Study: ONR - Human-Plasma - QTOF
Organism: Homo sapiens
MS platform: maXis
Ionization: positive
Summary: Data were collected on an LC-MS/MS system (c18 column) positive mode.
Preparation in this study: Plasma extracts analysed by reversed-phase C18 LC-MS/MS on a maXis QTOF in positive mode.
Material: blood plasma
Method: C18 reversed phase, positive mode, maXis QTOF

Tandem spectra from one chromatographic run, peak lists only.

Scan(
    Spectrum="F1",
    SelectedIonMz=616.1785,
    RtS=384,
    masses=[309.9560,331.9547,351.9591,393.9702,413.9768,455.9861,475.9931,477.9868,539.9597,540.0046,555.1530,557.1635,558.0188,558.1640,572.1547,573.1535,614.1600,616.1768],
    heights=[5.5,11.5,7.4,14.3,6.4,10.0,11.1,20.7,6.0,47.3,6.5,34.3,21.8,12.6,12.3,17.7,28.4,100.0]
)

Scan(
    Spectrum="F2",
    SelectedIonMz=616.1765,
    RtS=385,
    masses=[289.9388,291.9432,393.9703,413.9863,415.9759,455.9819,475.9933,477.9890,540.0058,557.1637,558.0187,558.1730,572.1492,573.1628,574.1565,586.1647,614.1660,616.1779],
    heights=[5.0,5.4,26.7,6.6,11.5,18.9,16.1,26.4,51.5,31.7,14.0,15.0,37.4,11.6,9.6,9.7,35.6,100.0]
)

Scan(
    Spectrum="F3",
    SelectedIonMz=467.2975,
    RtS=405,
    masses=[130.0876,465.2784,467.2972],
    heights=[5.4,18.1,100.0]
)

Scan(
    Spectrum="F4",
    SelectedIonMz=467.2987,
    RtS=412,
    masses=[465.2778,467.2966],
    heights=[11.6,100.0]
)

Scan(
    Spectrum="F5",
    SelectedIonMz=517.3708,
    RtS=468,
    masses=[343.2219,344.2233,446.2320,517.3714],
    heights=[19.4,4.9,9.9,100.0]
)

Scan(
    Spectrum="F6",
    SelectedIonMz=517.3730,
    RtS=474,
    masses=[149.0946,343.2242,344.2338,345.2352,405.2992,482.3345,515.3354,517.3709],
    heights=[5.4,12.4,3.3,6.8,3.5,3.2,3.3,100.0]
)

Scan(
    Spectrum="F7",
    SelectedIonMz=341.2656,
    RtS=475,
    masses=[339.2133,341.2647],
    heights=[6.4,100.0]
)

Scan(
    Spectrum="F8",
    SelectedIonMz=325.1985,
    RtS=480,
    masses=[119.0848,149.1310,184.2082,186.2202,269.1363,325.1964],
    heights=[12.6,12.9,12.0,76.9,24.2,100.0]
)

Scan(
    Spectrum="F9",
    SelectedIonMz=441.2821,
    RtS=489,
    masses=[265.2119,377.3365,441.2789],
    heights=[7.3,9.9,100.0]
)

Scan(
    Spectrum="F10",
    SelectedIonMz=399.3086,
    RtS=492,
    masses=[85.1062,173.1344,217.1026,311.2935,312.2987,343.2238,344.2262,397.2585,399.3077],
    heights=[0.9,0.9,1.1,11.0,2.0,7.1,1.2,1.2,100.0]
)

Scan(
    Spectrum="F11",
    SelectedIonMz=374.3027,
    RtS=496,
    masses=[120.0788,283.2630,284.2650,374.3032],
    heights=[10.1,19.3,5.9,100.0]
)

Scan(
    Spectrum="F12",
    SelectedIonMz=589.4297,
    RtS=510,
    masses=[553.3500,587.3580,587.5524,589.4285],
    heights=[3.4,3.1,14.0,100.0]
)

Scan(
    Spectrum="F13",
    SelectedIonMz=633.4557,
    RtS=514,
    masses=[337.2060,343.2267,345.2335,346.2380,351.2112,355.2136,471.2395,519.2587,631.4009,631.4556,633.4556],
    heights=[1.9,5.0,6.6,2.0,2.1,2.2,1.9,2.6,2.0,5.4,100.0]
)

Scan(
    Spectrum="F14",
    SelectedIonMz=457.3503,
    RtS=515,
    masses=[125.0965,203.0461,343.2208,344.2248,345.2362,398.2646,454.4653,457.3484],
    heights=[4.2,4.3,35.6,9.0,11.8,4.2,6.4,100.0]
)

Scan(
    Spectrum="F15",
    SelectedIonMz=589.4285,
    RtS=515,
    masses=[338.2071,343.2240,345.2372,519.2561,575.5193,587.4131,587.5486,589.4293],
    heights=[1.4,2.5,5.3,2.4,1.4,2.6,16.8,100.0]
)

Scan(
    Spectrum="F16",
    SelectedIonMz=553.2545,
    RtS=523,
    masses=[185.0088,221.1529,298.3518,419.1843,550.6270,551.3502,551.6326,553.2564],
    heights=[2.2,2.6,2.6,5.6,43.8,3.5,24.4,100.0]
)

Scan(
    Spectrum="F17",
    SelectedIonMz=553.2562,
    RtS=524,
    masses=[80.9454,95.0859,121.0682,199.1307,298.3492,361.2281,362.2377,419.1880,471.3547,515.3672,517.3878,521.3223,550.6285,551.3666,551.6330,553.2548],
    heights=[6.4,6.3,4.0,4.5,5.2,7.7,4.4,6.1,6.1,4.1,3.8,5.9,79.0,4.6,40.4,100.0]
)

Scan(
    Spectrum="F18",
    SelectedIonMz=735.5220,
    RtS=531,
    masses=[561.3730,735.5248],
    heights=[4.4,100.0]
)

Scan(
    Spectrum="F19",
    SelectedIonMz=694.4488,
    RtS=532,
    masses=[256.8208,451.2800,561.4009,691.4966,692.4982,694.4494],
    heights=[3.4,3.6,3.4,100.0,55.7,16.7]
)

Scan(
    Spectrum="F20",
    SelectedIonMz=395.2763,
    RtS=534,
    masses=[116.9713,158.9930,167.0380,169.0464,170.9962,173.0071,174.9891,177.0040,181.0506,184.9835,185.0075,187.0238,189.0047,191.0017,198.9982,201.1483,313.1669,395.2770],
    heights=[9.1,20.4,11.1,9.4,11.0,13.6,21.3,11.9,9.6,17.9,9.5,11.5,16.2,11.3,13.0,26.7,11.3,100.0]
)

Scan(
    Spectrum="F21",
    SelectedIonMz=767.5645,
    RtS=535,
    masses=[395.2775,396.2795,513.2968,513.3528,514.3505],
    heights=[100.0,27.8,4.3,25.5,5.8]
)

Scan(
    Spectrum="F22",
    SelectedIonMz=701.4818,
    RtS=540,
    masses=[164.9241,493.3621,513.3069,561.4151,585.3498,605.3727,606.3793,701.4810],
    heights=[3.9,5.1,4.4,4.5,4.0,8.4,5.9,100.0]
)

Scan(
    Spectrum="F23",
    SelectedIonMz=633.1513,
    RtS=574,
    masses=[223.0632,224.0653,225.0585,227.0395,267.0000,283.0477,285.0131,286.0086,287.0089,299.0632,301.0583,355.0707,356.0703,357.0675,358.0638,373.0973,431.0870,633.1489],
    heights=[3.4,1.6,2.2,1.0,1.1,1.2,2.1,1.3,1.7,2.4,1.5,3.6,3.2,4.1,1.8,1.3,1.5,100.0]
)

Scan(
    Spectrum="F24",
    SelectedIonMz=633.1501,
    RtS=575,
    masses=[73.0466,223.0641,224.0627,225.0593,227.0377,281.0525,283.0515,285.0077,287.0059,300.0608,301.0602,355.0694,356.0674,357.0688,358.0716,361.0253,373.1017,633.1496],
    heights=[2.3,3.2,1.9,1.7,1.4,1.3,1.8,1.8,1.5,1.2,2.7,3.0,2.7,7.8,2.5,1.9,1.3,100.0]
)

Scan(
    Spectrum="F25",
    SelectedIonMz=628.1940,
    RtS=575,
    masses=[73.0472,149.0451,223.0627,225.0425,266.9977,281.0504,285.0087,286.0088,299.0612,300.0600,341.0177,355.0696,356.0714,357.0649,359.0269,371.0992,429.0843,625.0340],
    heights=[8.8,8.3,54.6,19.6,16.3,19.9,30.3,8.4,23.3,9.1,8.6,100.0,34.6,21.4,16.1,17.3,7.3,7.6]
)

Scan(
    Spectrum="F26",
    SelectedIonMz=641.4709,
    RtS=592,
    masses=[184.8869,283.2643,284.2683,284.8119,311.2922,312.2960,325.2157,342.7644,343.2214,359.2180,361.2320,362.2358,363.2358,639.4478,641.4723],
    heights=[6.2,24.3,5.0,6.6,17.2,5.1,7.7,7.0,7.9,10.7,100.0,18.6,7.7,9.0,52.3]
)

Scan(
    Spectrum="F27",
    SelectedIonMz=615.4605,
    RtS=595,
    masses=[184.8870,239.1829,319.2200,337.2348,338.2372,339.2501,340.2525,613.4314,615.4547],
    heights=[7.3,4.3,5.4,32.6,7.0,100.0,3.9,5.1,22.2]
)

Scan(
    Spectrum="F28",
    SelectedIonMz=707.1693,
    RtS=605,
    masses=[73.0469,223.0630,225.0412,281.0515,285.0090,299.0608,300.0651,301.0610,355.0688,356.0692,357.0689,358.0694,359.0258,360.0275,361.0233,373.1021,431.0861,707.1686],
    heights=[1.7,3.3,2.2,2.9,1.8,2.7,2.0,1.9,5.8,4.1,6.9,2.2,2.3,1.9,1.7,1.9,2.0,100.0]
)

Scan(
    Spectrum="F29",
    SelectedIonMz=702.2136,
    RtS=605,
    masses=[223.0624,224.0638,225.0420,266.9974,281.0511,285.0093,297.0825,299.0621,341.0150,355.0693,356.0701,357.0650,359.0278,360.0295,371.1013,372.0999,429.0874,430.0840],
    heights=[36.2,9.0,10.4,11.4,22.0,22.4,10.3,30.6,21.6,100.0,40.4,21.2,30.4,17.0,30.1,9.7,26.6,11.2]
)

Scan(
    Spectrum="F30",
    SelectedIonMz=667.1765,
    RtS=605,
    masses=[147.0639,149.0443,167.0565,207.0307,221.0802,225.0421,239.0935,284.8119,285.0128,311.2909,341.0184,342.0172,355.0689,356.0708,359.0289,360.0273,361.0286,429.0905],
    heights=[18.3,28.3,16.2,16.8,15.7,23.7,17.4,14.0,12.0,13.0,60.6,20.4,30.4,12.0,100.0,29.1,19.9,22.2]
)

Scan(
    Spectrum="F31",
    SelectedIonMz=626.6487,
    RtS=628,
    masses=[190.9006,289.9458,311.9467,395.9712,415.9736,476.9985,477.9896,478.9917,540.0026,541.0093,542.0118,559.0231,622.0311,623.0319,624.0332,625.0383],
    heights=[3.3,3.2,3.3,3.0,3.4,4.0,3.8,6.3,5.9,14.9,7.6,4.3,8.9,100.0,82.2,9.0]
)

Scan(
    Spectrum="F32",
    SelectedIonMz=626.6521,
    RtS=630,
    masses=[190.9032,394.9694,477.0003,477.9929,478.9893,540.0012,541.0108,542.0234,559.0330,622.0312,623.0324,624.0336,625.0334],
    heights=[4.8,3.6,4.0,3.5,6.9,3.2,14.9,3.2,3.1,3.1,100.0,66.8,11.1]
)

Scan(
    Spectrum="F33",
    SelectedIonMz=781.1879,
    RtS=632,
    masses=[149.0453,223.0639,225.0552,299.0612,300.0630,301.0597,342.0168,343.0168,355.0698,356.0703,357.0680,358.0665,359.0298,361.0235,371.1023,372.1029,431.0905,781.1864],
    heights=[2.6,2.7,2.0,4.3,2.6,2.9,1.8,1.9,7.0,6.3,5.8,1.8,2.1,1.9,2.4,2.1,2.3,100.0]
)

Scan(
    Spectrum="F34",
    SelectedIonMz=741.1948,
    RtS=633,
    masses=[147.0660,149.0439,167.0551,221.0838,225.0428,239.0944,281.0514,282.0516,299.0616,300.0643,301.0604,341.0175,344.9778,355.0694,359.0289,360.0284,415.0345,416.0362],
    heights=[22.9,46.3,20.6,22.5,18.2,26.4,57.6,17.2,100.0,24.5,15.7,22.2,18.2,22.8,42.9,18.3,22.3,16.9]
)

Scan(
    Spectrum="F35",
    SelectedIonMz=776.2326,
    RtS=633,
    masses=[149.0441,223.0634,224.0641,266.9990,281.0499,285.0087,297.0819,299.0614,341.0166,355.0695,356.0708,357.0697,359.0280,360.0287,371.1007,372.1001,429.0881,430.0904],
    heights=[9.9,34.4,11.3,10.5,22.1,13.7,13.7,44.0,17.8,100.0,32.4,17.2,32.7,10.2,33.4,16.8,25.5,12.4]
)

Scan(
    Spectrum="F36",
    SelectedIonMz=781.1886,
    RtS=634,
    masses=[149.0432,190.8997,223.0627,224.0609,225.0461,281.0473,283.0455,285.0097,287.0074,299.0660,300.0601,355.0687,356.0685,357.0673,359.0304,360.0305,373.0974,781.1888],
    heights=[2.5,2.8,5.5,2.8,3.1,3.3,2.1,3.4,2.2,4.0,2.4,10.5,5.9,6.9,2.0,3.3,1.9,100.0]
)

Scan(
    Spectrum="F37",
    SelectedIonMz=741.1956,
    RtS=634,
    masses=[73.0462,147.0641,149.0443,167.0548,221.0831,225.0435,239.0945,281.0503,299.0610,300.0624,301.0641,341.0183,355.0711,359.0272,360.0309,361.0211,415.0371,416.0367],
    heights=[12.0,30.6,25.5,17.4,14.9,19.8,18.3,55.2,100.0,24.0,15.4,28.2,14.3,37.2,13.3,16.2,27.2,13.7]
)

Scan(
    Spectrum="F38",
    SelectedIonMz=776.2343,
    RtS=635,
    masses=[223.0624,281.0505,282.0490,285.0103,299.0587,300.0623,341.0212,355.0701,356.0729,357.0672,359.0312,360.0309,361.0281,371.1016,372.1032,429.0885,430.0888,445.1163],
    heights=[30.4,21.1,10.5,27.7,24.1,16.5,24.6,100.0,39.1,25.3,25.4,12.7,10.2,30.7,14.4,13.9,13.2,11.0]
)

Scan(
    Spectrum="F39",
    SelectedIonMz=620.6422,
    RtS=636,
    masses=[269.9359,289.9432,331.9536,333.9483,351.9588,353.9560,373.9623,393.9698,413.9771,415.9721,455.9874,457.9846,475.9923,477.9888,478.9850,540.0057,541.0090,558.0163],
    heights=[4.3,7.3,10.4,4.5,5.8,4.4,5.2,23.6,14.4,14.3,20.4,6.5,23.0,37.9,4.0,100.0,10.2,31.1]
)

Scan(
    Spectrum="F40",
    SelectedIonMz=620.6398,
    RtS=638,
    masses=[274.9323,289.9437,290.9269,331.9535,351.9607,353.9531,393.9708,395.9669,413.9784,415.9722,455.9872,457.9818,475.9944,477.9897,478.9888,540.0063,541.0091,558.0156],
    heights=[3.7,7.4,4.4,9.9,7.9,4.7,20.4,3.8,13.4,14.2,20.2,4.9,21.5,40.4,4.8,100.0,11.2,30.2]
)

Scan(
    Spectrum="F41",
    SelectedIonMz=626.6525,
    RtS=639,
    masses=[190.8998,394.9764,476.9993,477.9892,478.9925,540.0153,541.0076,559.0209,560.0157,622.0241,623.0332,624.0344,625.0347],
    heights=[8.7,4.4,4.7,4.1,7.6,3.4,14.7,4.5,3.7,5.5,100.0,71.0,9.1]
)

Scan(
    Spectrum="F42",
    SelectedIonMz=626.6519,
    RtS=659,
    masses=[190.9013,393.9723,414.9786,456.9915,476.9952,477.9946,478.9886,540.0056,541.0095,542.0125,559.0130,622.0302,623.0318,624.0339,625.0364],
    heights=[5.9,3.5,3.4,3.5,4.0,3.7,5.4,4.2,17.9,9.6,5.5,6.5,100.0,71.0,8.1]
)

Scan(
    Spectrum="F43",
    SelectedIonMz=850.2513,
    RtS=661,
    masses=[223.0614,267.0007,281.0510,285.0094,297.0805,299.0629,341.0184,355.0696,356.0698,357.0703,359.0268,361.0255,371.1004,372.1039,415.0390,429.0876,430.0874,445.1198],
    heights=[20.3,5.8,14.1,10.7,8.7,25.1,14.1,100.0,31.5,17.6,24.3,6.7,35.1,13.7,7.0,22.7,8.4,6.4]
)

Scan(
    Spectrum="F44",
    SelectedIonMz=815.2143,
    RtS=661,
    masses=[147.0642,149.0440,167.0544,221.0833,225.0418,239.0937,266.9984,281.0505,285.0102,299.0610,300.0615,341.0157,355.0700,356.0703,357.0688,359.0293,415.0346,416.0354],
    heights=[16.8,16.9,10.2,25.1,15.3,30.5,7.5,30.9,17.5,39.6,12.3,11.6,100.0,38.2,24.0,18.5,14.7,13.7]
)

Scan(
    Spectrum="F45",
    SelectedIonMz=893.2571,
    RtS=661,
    masses=[149.0448,221.0855,223.0640,239.0942,281.0522,285.0102,299.0612,341.0172,355.0692,356.0717,357.0668,359.0280,371.1010,372.0987,373.0937,429.0884,430.0878,445.1150],
    heights=[10.4,9.9,12.5,9.6,12.9,9.3,29.9,17.3,100.0,35.4,20.1,24.7,25.6,9.3,7.8,27.5,13.6,8.8]
)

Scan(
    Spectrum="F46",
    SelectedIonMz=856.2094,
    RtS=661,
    masses=[190.8993,223.0646,225.0586,281.0516,285.0072,299.0595,301.0598,355.0723,356.0735,357.0667,358.0683,359.0631,361.0255,362.0287,371.0939,373.0999,431.0877,856.2068],
    heights=[6.1,6.8,5.3,5.4,6.1,7.9,5.5,27.5,22.8,25.0,9.3,5.3,6.7,4.8,4.8,7.5,8.1,100.0]
)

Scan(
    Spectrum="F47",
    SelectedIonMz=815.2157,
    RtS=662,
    masses=[147.0621,149.0454,167.0538,221.0836,225.0435,239.0950,281.0485,282.0517,285.0082,299.0621,300.0628,341.0143,355.0705,356.0693,357.0674,359.0281,360.0279,415.0362],
    heights=[10.8,21.4,22.6,24.6,15.4,25.2,29.4,14.5,19.0,62.2,12.0,18.2,100.0,22.7,22.1,21.9,11.3,16.1]
)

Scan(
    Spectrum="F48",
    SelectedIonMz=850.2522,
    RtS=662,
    masses=[223.0617,267.0001,281.0540,285.0125,297.0794,299.0615,300.0613,341.0175,355.0698,356.0692,357.0651,359.0298,360.0273,371.0996,372.0948,373.0901,429.0876,445.1179],
    heights=[37.0,8.5,17.2,10.7,9.6,24.7,16.1,23.2,100.0,34.9,16.8,26.4,13.1,32.4,9.8,10.2,28.7,15.9]
)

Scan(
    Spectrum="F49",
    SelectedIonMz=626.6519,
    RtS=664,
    masses=[190.9008,393.9744,476.9924,477.9951,478.9975,541.0115,542.0098,559.0169,622.0275,623.0306,624.0334,625.0411],
    heights=[5.5,4.4,3.3,5.0,3.3,11.7,6.4,4.3,5.3,100.0,71.6,8.2]
)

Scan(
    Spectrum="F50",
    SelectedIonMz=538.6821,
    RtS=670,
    masses=[190.8727,274.8042,281.2939,282.2791,283.2840,285.8162,299.2996,300.3067,318.7875,336.8004,355.0712,363.7893,371.1633,381.7994,408.7865,426.7960,453.7815,471.7908],
    heights=[5.9,6.6,25.4,100.0,17.4,5.3,15.3,6.6,9.2,9.4,5.6,15.4,8.7,12.3,9.7,6.8,7.6,5.4]
)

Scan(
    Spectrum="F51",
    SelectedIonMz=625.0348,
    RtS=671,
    masses=[477.9888,540.0065,558.0158,622.0288,623.0319],
    heights=[4.2,10.9,3.9,100.0,17.5]
)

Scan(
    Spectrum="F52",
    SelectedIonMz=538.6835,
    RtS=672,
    masses=[208.8789,224.0654,281.2990,282.2799,283.2836,299.3048,318.7920,319.7935,336.8079,355.0686,356.0737,363.7939,381.7989,382.8009,408.7860,536.3326],
    heights=[4.9,5.1,10.3,100.0,16.8,17.9,14.6,7.5,6.6,9.9,5.9,13.1,5.8,4.9,16.6,4.5]
)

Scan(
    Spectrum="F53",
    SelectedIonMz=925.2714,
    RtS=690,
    masses=[223.0609,281.0521,285.0079,299.0620,341.0161,355.0699,356.0706,357.0651,359.0280,360.0295,361.0265,371.1022,372.1020,373.0943,429.0865,430.0904,431.0863,445.1192],
    heights=[15.4,14.6,15.8,25.8,13.0,100.0,29.5,21.0,31.7,11.3,6.9,37.6,11.2,13.4,30.3,13.4,7.4,18.4]
)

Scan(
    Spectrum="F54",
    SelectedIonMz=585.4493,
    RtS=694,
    masses=[80.9473,82.9427,90.9734,117.9612,123.0412,190.9014,193.0817,197.0783,558.0120,585.4493],
    heights=[21.7,7.1,5.2,6.5,5.7,7.7,5.3,9.0,9.7,100.0]
)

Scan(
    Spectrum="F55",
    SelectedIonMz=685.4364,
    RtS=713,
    masses=[685.4361],
    heights=[100.0]
)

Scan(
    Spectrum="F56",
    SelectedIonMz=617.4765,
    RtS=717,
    masses=[289.9403,331.9518,393.9718,413.9785,415.9718,455.9907,475.9919,477.9924,540.0092,558.0174,559.5182,560.5211,561.5242,615.5761],
    heights=[3.5,5.4,9.1,3.8,5.4,6.9,5.8,14.4,32.3,17.9,100.0,35.3,9.7,21.2]
)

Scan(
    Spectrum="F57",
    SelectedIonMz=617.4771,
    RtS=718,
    masses=[290.9262,353.9543,393.9714,413.9746,415.9751,455.9882,475.9938,477.9893,540.0044,541.0079,558.0215,559.5184,560.5213,561.5225,615.5800],
    heights=[3.2,3.6,8.0,9.1,4.7,5.3,11.8,25.8,35.1,3.3,12.0,100.0,38.0,10.0,24.8]
)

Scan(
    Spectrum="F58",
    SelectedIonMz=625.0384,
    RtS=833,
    masses=[477.9884,540.0056,558.0172,622.0286,623.0319],
    heights=[4.1,10.9,3.2,100.0,17.2]
)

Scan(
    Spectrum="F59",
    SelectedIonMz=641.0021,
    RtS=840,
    masses=[602.0197],
    heights=[100.0]
)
